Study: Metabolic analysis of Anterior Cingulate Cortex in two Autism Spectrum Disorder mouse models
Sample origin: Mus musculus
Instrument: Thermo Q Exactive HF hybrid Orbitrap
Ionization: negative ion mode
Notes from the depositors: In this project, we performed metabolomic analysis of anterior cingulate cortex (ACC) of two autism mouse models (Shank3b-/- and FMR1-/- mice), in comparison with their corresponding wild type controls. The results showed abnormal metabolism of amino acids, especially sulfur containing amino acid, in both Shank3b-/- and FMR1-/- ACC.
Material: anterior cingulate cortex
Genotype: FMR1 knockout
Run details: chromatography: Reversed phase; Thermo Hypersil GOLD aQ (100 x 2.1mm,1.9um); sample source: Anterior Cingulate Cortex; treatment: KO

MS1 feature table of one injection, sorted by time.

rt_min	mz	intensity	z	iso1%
14.86	230.9394	3.0e5	-	-
14.86	708.6845	2.6e5	-	-
14.86	377.2323	2.4e5	-	-
14.86	573.2090	2.2e5	-	-
14.86	1084.5336	1.8e5	2	73
14.86	832.5716	1.7e5	-	-
14.86	549.4031	1.6e5	-	-
14.86	1164.6421	1.2e5	-	-
14.87	352.2862	5.0e5	-	-
14.87	269.2486	4.7e5	-	-
14.87	789.5500	4.3e5	-	-
14.87	800.5821	2.9e5	-	-
14.87	366.3021	2.4e5	-	-
14.87	115.0404	2.3e5	-	-
14.87	796.5788	1.8e5	-	-
14.87	423.3490	3.2e5	-	-
14.89	255.2956	1.0e6	-	-
14.89	253.8093	9.5e5	-	-
14.89	1091.4902	7.9e5	-	-
14.89	387.2525	4.5e5	-	-
14.89	398.2289	3.4e5	-	-
14.89	832.6099	3.0e5	-	-
14.89	433.2592	2.9e5	-	-
14.89	129.0561	2.7e5	-	-
14.89	204.0305	2.4e5	-	-
14.89	686.3511	2.4e5	-	-
14.89	299.2596	1.2e6	-	-
14.89	432.1935	1.2e6	-	-
14.89	254.0020	1.2e6	-	-
14.89	256.4729	1.2e6	-	-
14.89	256.6690	9.3e5	-	-
14.89	411.2740	9.0e5	-	-
14.89	583.4719	6.8e5	-	-
14.89	319.2471	5.6e5	-	-
14.89	223.0287	4.3e5	-	-
14.89	1092.9897	3.4e5	-	-
14.89	353.2310	3.1e5	-	-
14.90	641.4649	1.2e6	1	63
14.90	1012.7948	3.8e5	-	-
14.91	649.4730	1.1e6	1	36
14.91	881.6231	9.9e5	1	70
14.91	436.2838	8.2e5	-	-
14.91	824.6331	7.4e5	1	50
14.91	627.4149	7.2e5	-	-
14.91	542.4665	6.8e5	-	-
14.91	254.0085	6.7e5	-	-
14.91	826.5967	5.9e5	1	80
14.91	1062.8115	5.3e5	1	70
14.91	388.2550	5.2e5	-	-
14.91	1063.5294	5.0e5	-	-
14.91	605.4638	4.3e5	-	-
14.91	823.6335	4.2e5	-	-
14.91	585.5110	4.1e5	-	-
14.91	874.6518	2.7e5	-	-
14.91	665.4657	2.5e5	-	-
14.91	147.8630	2.3e5	-	-
14.91	627.4459	2.2e5	-	-
14.92	365.2371	8.3e5	-	-
14.92	628.4140	7.5e5	1	49
14.92	375.2736	6.4e5	-	-
14.92	727.4495	4.3e5	-	-
14.92	375.2366	3.6e5	-	-
14.92	105.0174	3.4e5	-	-
14.92	432.2626	3.1e5	-	-
14.92	351.2213	3.1e5	-	-
14.92	359.2651	2.8e5	-	-
14.93	566.3473	8.8e5	-	-
14.93	433.1919	7.9e5	-	-
14.93	237.2226	3.5e5	-	-
14.94	878.4993	7.4e5	1	67
14.94	349.2239	7.2e5	-	-
14.94	355.1590	6.5e5	-	-
14.94	652.2936	5.0e5	-	-
14.94	556.3186	4.3e5	-	-
14.94	389.2516	4.1e5	-	-
14.94	145.0915	3.1e5	-	-
14.94	841.5805	2.5e5	-	-
14.95	596.3575	9.8e5	-	-
14.95	630.3787	5.9e5	-	-
14.95	444.2440	4.4e5	-	-
14.96	293.2493	1.1e6	-	-
14.96	337.2045	9.9e5	-	-
14.96	384.3123	8.1e5	-	-
14.96	417.2420	4.6e5	-	-
14.98	802.5979	1.2e6	1	39
14.98	392.2349	4.4e5	-	-
14.98	271.2282	3.6e5	-	-
14.98	699.3645	2.8e5	-	-
14.98	346.2473	2.6e5	-	-
14.99	489.2786	6.3e5	-	-
14.99	115.8982	3.7e5	-	-
15.01	455.1922	1.0e6	-	-
15.01	611.5269	8.6e5	-	-
15.01	435.1339	8.2e5	-	-
15.01	200.8592	7.7e5	-	-
15.01	443.2810	6.6e5	-	-
15.01	244.9551	5.7e5	-	-
15.01	307.0426	4.4e5	-	-
15.01	175.0209	4.4e5	-	-
15.01	132.0133	3.7e5	-	-
15.01	469.2252	3.1e5	-	-
15.01	485.2252	3.1e5	-	-
15.01	131.9448	2.7e5	-	-
15.03	232.0475	1.1e6	-	-
15.03	233.0431	9.7e5	-	-
15.03	153.0160	9.6e5	-	-
15.03	306.0463	9.5e5	-	-
15.03	152.0196	8.0e5	-	-
15.03	462.3002	7.2e5	-	-
15.03	260.0462	6.4e5	-	-
15.03	216.0388	6.1e5	-	-
15.03	194.0309	5.5e5	-	-
15.03	234.0428	5.4e5	-	-
15.03	265.0301	5.2e5	-	-
15.03	243.9583	5.1e5	-	-
15.03	195.0272	4.9e5	-	-
15.03	681.4460	4.5e5	-	-
15.03	208.0467	4.5e5	-	-
15.03	889.7253	4.4e5	-	-
15.03	133.0096	4.3e5	-	-
15.03	197.0228	4.1e5	-	-
15.03	209.0429	4.0e5	-	-
15.03	115.9428	3.6e5	-	-
15.03	796.5775	3.1e5	-	-
15.03	583.3810	2.8e5	-	-
15.03	164.0394	2.7e5	-	-
15.04	279.8332	1.2e6	-	-
15.04	901.6815	1.1e6	-	-
15.04	342.2709	8.3e5	-	-
15.04	158.9394	8.2e5	-	-
15.04	458.2764	7.7e5	-	-
15.04	305.0492	6.7e5	-	-
15.04	459.2736	5.8e5	-	-
15.04	890.7274	5.6e5	-	-
15.04	264.0346	5.6e5	-	-
15.04	136.8920	5.4e5	-	-
15.04	685.3533	4.6e5	-	-
15.04	114.9344	4.4e5	-	-
15.04	275.0576	4.1e5	-	-
15.04	115.9438	3.5e5	-	-
15.04	235.0385	3.4e5	-	-
15.04	189.0366	2.7e5	-	-
15.05	458.2098	1.2e6	1	46
15.05	205.0871	7.1e5	-	-
15.05	276.0543	6.5e5	-	-
15.05	391.2529	6.4e5	-	-
15.05	531.2312	6.1e5	-	-
15.05	231.0505	5.9e5	-	-
15.05	680.4450	5.4e5	-	-
15.05	190.0751	5.0e5	-	-
15.05	176.0203	4.5e5	-	-
15.05	377.2332	4.1e5	-	-
15.05	708.6841	3.9e5	-	-
15.05	532.2333	3.7e5	-	-
15.05	115.8992	3.6e5	-	-
15.05	173.9551	2.6e5	-	-
15.05	112.0520	2.1e5	-	-
15.05	118.9271	1.9e5	-	-
15.07	365.2378	8.4e5	-	-
15.07	675.4885	8.2e5	1	57
15.07	1091.9891	7.2e5	2	78
15.07	753.4663	6.1e5	-	-
15.07	747.5205	5.9e5	-	-
15.07	754.4680	5.6e5	-	-
15.07	401.2893	4.8e5	-	-
15.07	336.2606	4.6e5	-	-
15.07	757.3328	4.4e5	1	61
15.07	568.4822	3.7e5	-	-
15.07	277.9804	3.4e5	-	-
15.07	631.4802	2.6e5	-	-
15.07	613.5214	6.8e5	-	-
15.08	1112.4918	3.6e5	-	-
15.10	640.3482	8.8e5	1	36
15.10	413.2705	8.3e5	-	-
15.10	436.2930	5.0e5	-	-
15.10	473.2073	3.0e5	-	-
15.10	840.5778	3.0e5	-	-
15.10	433.2591	2.8e5	1	36
15.12	409.2456	8.0e5	1	29
15.12	1090.9883	4.9e5	-	-
15.12	346.2475	3.9e5	-	-
15.12	819.5969	3.3e5	-	-
15.12	415.3077	3.0e5	-	-
15.12	817.5822	2.9e5	-	-
15.12	432.2627	2.2e5	-	-
15.12	115.9248	2.0e5	-	-
15.12	257.2400	1.6e5	-	-
15.12	1084.5374	1.6e5	2	92
15.12	301.2379	1.5e5	-	-
15.12	333.2269	1.5e5	-	-
15.12	696.3752	1.3e5	-	-
15.13	511.3055	2.1e5	-	-
15.13	555.3506	1.3e5	-	-
15.13	230.8699	1.2e5	-	-
15.15	338.2170	1.9e5	-	-
15.15	846.6252	1.2e5	-	-
15.16	580.3273	2.6e5	1	29
15.16	115.9229	2.4e5	-	-
15.16	463.2523	1.9e5	-	-
15.16	319.2648	1.8e5	-	-
15.16	641.2406	1.7e5	-	-
15.16	218.9585	1.7e5	-	-
15.16	596.3589	1.6e5	-	-
15.16	546.2829	1.3e5	-	-
15.16	214.8599	1.2e5	-	-
15.18	387.1479	6.9e5	-	-
15.18	409.2639	5.1e5	1	17
15.18	431.1550	4.6e5	1	35
15.18	161.9360	4.6e5	-	-
15.18	307.0425	3.4e5	-	-
15.18	230.9392	2.8e5	-	-
15.18	430.1587	2.5e5	-	-
15.18	389.2523	2.1e5	-	-
15.18	746.5639	1.7e5	-	-
15.18	465.2469	1.6e5	-	-
15.18	143.9254	1.5e5	-	-
15.18	447.2363	1.5e5	-	-
15.20	216.8543	1.1e6	-	-
15.20	870.6256	2.9e5	1	54
15.20	229.9428	2.3e5	-	-
15.20	304.0531	1.9e5	-	-
15.20	249.1864	1.8e5	-	-
15.20	386.1508	1.7e5	-	-
15.20	698.4245	1.7e5	-	-
15.20	532.2579	1.7e5	-	-
15.20	531.2615	1.5e5	-	-
15.20	341.1465	1.3e5	-	-
15.20	308.0413	1.2e5	-	-
15.20	458.2599	1.2e5	-	-
15.21	488.2509	5.1e5	-	-
15.21	487.2545	3.4e5	-	-
15.21	951.4712	3.0e5	1	69
15.21	419.2443	2.9e5	-	-
15.21	241.2178	2.2e5	-	-
15.21	443.0665	1.5e5	1	43
15.21	490.2483	1.4e5	-	-
15.21	407.1903	1.3e5	-	-
15.21	792.5804	1.3e5	1	53
15.21	119.9247	1.3e5	-	-
15.21	345.1386	1.2e5	-	-
15.21	413.2898	1.2e5	-	-
15.23	856.5116	2.7e5	-	-
15.23	854.4994	2.3e5	1	82
15.23	752.5622	1.2e5	-	-
15.24	367.3588	4.9e5	1	27
15.24	453.2903	3.4e5	-	-
15.24	464.2505	2.0e5	-	-
15.24	760.4919	2.0e5	1	50
15.24	844.6076	1.7e5	-	-
15.24	242.1768	1.5e5	-	-
15.24	810.5318	1.2e5	-	-
15.26	217.8544	2.6e5	-	-
15.26	418.2474	2.1e5	-	-
15.26	374.2398	2.1e5	-	-
15.26	670.4574	1.6e5	-	-
15.26	199.8514	1.2e5	-	-
15.28	445.2404	6.3e5	1	41
15.28	375.2362	3.2e5	-	-
15.28	203.9464	2.7e5	-	-
15.28	421.2394	2.5e5	-	-
15.28	420.2432	2.4e5	-	-
15.28	342.2478	2.1e5	-	-
15.28	497.3163	2.0e5	-	-
15.28	388.1489	2.0e5	-	-
15.28	379.2287	1.7e5	-	-
15.28	671.4547	1.6e5	-	-
15.28	710.5602	1.4e5	-	-
15.28	422.2392	1.2e5	-	-
15.28	423.2353	1.2e5	-	-
15.29	444.2439	6.8e5	-	-
15.29	489.2476	4.3e5	-	-
15.29	407.3540	4.1e5	1	26
15.29	770.9254	2.2e5	1	53
15.29	376.2359	2.2e5	-	-
15.29	462.2548	1.6e5	-	-
15.29	378.2328	1.5e5	-	-
15.29	804.5771	1.5e5	-	-
15.29	165.0414	1.3e5	-	-
15.29	585.4325	1.3e5	-	-
15.31	437.2684	3.4e5	-	-
15.31	800.9361	2.3e5	2	98
15.31	541.3432	1.4e5	-	-
15.32	118.9246	1.1e6	-	-
15.32	508.3420	2.1e5	-	-
15.32	598.3743	1.9e5	-	-
15.32	340.2324	1.5e5	-	-
15.32	776.5610	1.2e5	1	62
15.34	810.5068	3.8e5	1	59
15.34	141.9290	3.2e5	-	-
15.34	771.4278	2.1e5	2	54
15.34	135.8952	1.8e5	-	-
15.39	283.1731	5.2e5	1	22
15.39	464.3156	2.7e5	-	-
15.40	368.2633	2.2e5	-	-
15.40	399.3123	1.4e5	-	-
15.42	443.2484	8.3e5	-	-
15.42	179.1082	3.4e5	-	-
15.42	936.5787	3.4e5	1	50
15.42	379.2156	2.8e5	1	33
15.42	284.2607	2.3e5	-	-
15.42	888.5386	1.4e5	1	60
15.43	337.2733	5.7e5	1	22
15.43	757.3349	5.1e5	1	58
15.43	485.2739	4.6e5	1	44
15.43	593.4111	4.6e5	1	43
15.43	619.4805	4.2e5	1	53
15.43	585.1990	2.7e5	1	53
15.43	677.5051	2.4e5	-	-
15.43	423.2612	2.1e5	-	-
15.43	912.6173	2.0e5	1	52
15.43	665.3947	1.9e5	1	48
15.43	183.0303	1.7e5	-	-
15.43	460.2255	1.6e5	-	-
15.43	853.5960	1.5e5	-	-
15.43	489.3771	1.5e5	-	-
15.43	571.4950	1.4e5	-	-
15.43	284.9411	1.3e5	-	-
15.43	587.3760	1.3e5	1	58
15.43	848.8093	1.3e5	-	-
15.45	624.5588	1.2e6	1	40
15.45	389.2893	1.1e6	1	24
15.45	831.6778	9.6e5	1	68
15.45	345.2823	9.0e5	1	21
15.45	365.2680	8.0e5	1	28
15.45	564.5372	5.8e5	1	44
15.45	388.2930	5.7e5	-	-
15.45	909.6548	3.0e5	1	77
15.45	459.2271	2.7e5	-	-
15.45	567.5369	2.6e5	-	-
15.45	589.5185	2.4e5	-	-
15.45	394.2346	2.3e5	-	-
15.45	344.2861	2.2e5	-	-
15.45	529.2811	1.9e5	1	34
15.45	403.3053	1.9e5	-	-
15.45	383.1902	1.8e5	-	-
15.45	284.9327	1.6e5	-	-
15.45	451.2553	1.4e5	-	-
15.45	1096.7938	1.2e5	-	-
15.47	115.9439	2.3e5	-	-
15.47	890.4676	2.1e5	1	70
15.47	736.4943	1.9e5	1	55
15.47	302.2924	1.9e5	-	-
15.47	274.9722	1.6e5	-	-
15.48	429.3399	1.6e5	-	-
15.50	115.9231	1.7e5	-	-
15.50	457.2274	1.2e5	-	-
15.51	308.2966	1.2e6	1	22
15.51	842.5940	5.8e5	1	52
15.51	746.3731	1.7e5	-	-
15.54	359.2962	1.2e6	1	26
15.54	716.5258	1.0e6	1	44
15.54	163.8408	3.0e5	-	-
15.54	797.5356	1.8e5	1	45
15.54	811.5351	1.2e5	-	-
15.56	804.6147	4.3e5	-	-
15.56	165.8378	3.1e5	-	-
15.56	311.2965	1.2e5	-	-
15.57	787.5098	1.5e5	-	-
15.59	810.5320	2.5e5	-	-
15.61	862.5636	3.9e5	1	55
15.61	260.9564	1.5e5	-	-
15.62	793.5060	1.6e5	1	50
15.64	912.5778	8.7e5	1	52
15.64	736.5757	2.5e5	1	49
15.64	747.4982	1.2e5	-	-
15.66	217.8544	1.8e5	-	-
15.69	786.5328	5.5e5	1	44
15.69	745.3712	2.8e5	-	-
15.69	703.5540	2.0e5	1	46
15.69	773.5862	1.2e5	1	45
15.73	297.2806	2.5e5	-	-
15.73	335.2964	2.2e5	-	-
15.73	817.6460	1.3e5	1	50
15.73	687.3521	1.3e5	-	-
15.75	474.1543	1.5e5	-	-
15.77	208.9219	1.4e5	-	-
15.78	798.6488	2.7e5	1	64
15.78	858.6688	1.3e5	1	56
15.78	866.4673	1.3e5	1	49
15.80	762.5090	2.6e5	-	-
15.80	804.5325	1.3e5	-	-
15.83	686.3548	2.2e5	-	-
15.84	821.6110	1.1e6	-	-
15.84	838.5631	5.9e5	1	51
15.84	938.4864	2.8e5	2	86
15.86	881.5211	4.1e5	-	-
15.86	805.6120	3.8e5	1	42
15.86	644.5039	3.8e5	1	40
15.88	101.9439	1.4e5	-	-
15.88	837.6038	1.3e5	-	-
15.88	928.4722	1.3e5	2	95
15.89	919.4875	3.7e5	-	-
15.89	1256.9315	1.7e5	-	-
15.91	888.5775	6.2e5	1	61
15.91	822.6170	3.0e5	1	23
15.91	101.9996	1.4e5	-	-
15.91	919.9883	1.3e5	-	-
15.93	768.5333	2.4e5	-	-
15.93	732.5573	1.7e5	-	-
15.93	648.3323	1.4e5	-	-
